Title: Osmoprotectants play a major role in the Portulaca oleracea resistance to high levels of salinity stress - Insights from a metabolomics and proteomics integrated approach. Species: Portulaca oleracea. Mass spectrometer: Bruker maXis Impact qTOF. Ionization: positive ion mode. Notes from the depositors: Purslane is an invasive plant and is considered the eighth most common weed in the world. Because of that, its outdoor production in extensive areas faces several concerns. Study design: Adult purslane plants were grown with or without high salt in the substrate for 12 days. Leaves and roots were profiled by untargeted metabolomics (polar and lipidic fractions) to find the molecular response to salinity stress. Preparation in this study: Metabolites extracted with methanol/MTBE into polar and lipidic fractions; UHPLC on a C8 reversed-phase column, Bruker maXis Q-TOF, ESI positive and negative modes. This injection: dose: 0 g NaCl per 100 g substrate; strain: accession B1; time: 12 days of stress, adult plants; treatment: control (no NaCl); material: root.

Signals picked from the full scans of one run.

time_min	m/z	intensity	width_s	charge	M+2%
13.17	835.9	8.9e2	13	-	-
13.17	955.2	8.7e2	4	-	-
13.17	752.0	8.2e2	2	-	-
13.18	984.2	9.8e2	13	-	-
13.18	438.4	9.1e2	3	-	-
13.19	307.2	2.0e3	2	-	-
13.19	327.2	1.5e3	9	-	-
13.19	840.7	1.2e3	18	-	-
13.19	777.9	9.3e2	12	-	-
13.19	816.6	8.9e2	7	-	-
13.19	839.1	8.8e2	20	-	-
13.20	523.9	1.0e3	6	-	-
13.20	397.3	8.6e2	7	-	-
13.20	1012.7	8.3e2	6	-	-
13.21	436.3	1.4e3	2	-	-
13.21	383.4	1.3e3	5	-	-
13.21	1071.3	8.3e2	18	-	-
13.21	290.2	8.2e2	7	-	-
13.22	680.6	1.0e3	4	-	-
13.22	720.2	9.3e2	8	-	-
13.22	388.2	8.5e2	13	-	-
13.23	875.0	8.4e2	15	-	-
13.24	297.2	9.6e2	12	-	-
13.24	954.7	8.8e2	11	-	-
13.24	430.9	8.2e2	10	-	-
13.25	491.8	1.2e3	103	-	-
13.25	1522.0	8.6e2	5	-	-
13.25	409.3	8.9e2	9	-	-
13.26	307.2	2.5e3	6	1	-
13.26	887.7	1.5e3	18	-	-
13.26	526.4	9.9e2	10	-	-
13.26	751.5	8.9e2	17	-	-
13.27	489.8	8.8e2	2	-	-
13.28	680.6	1.2e3	9	-	-
13.28	482.4	9.2e2	11	-	-
13.28	507.5	8.3e2	12	-	-
13.29	866.7	1.8e3	20	1	-
13.29	378.9	8.9e2	19	-	-
13.30	550.6	9.9e2	8	-	-
13.30	693.5	9.4e2	12	-	-
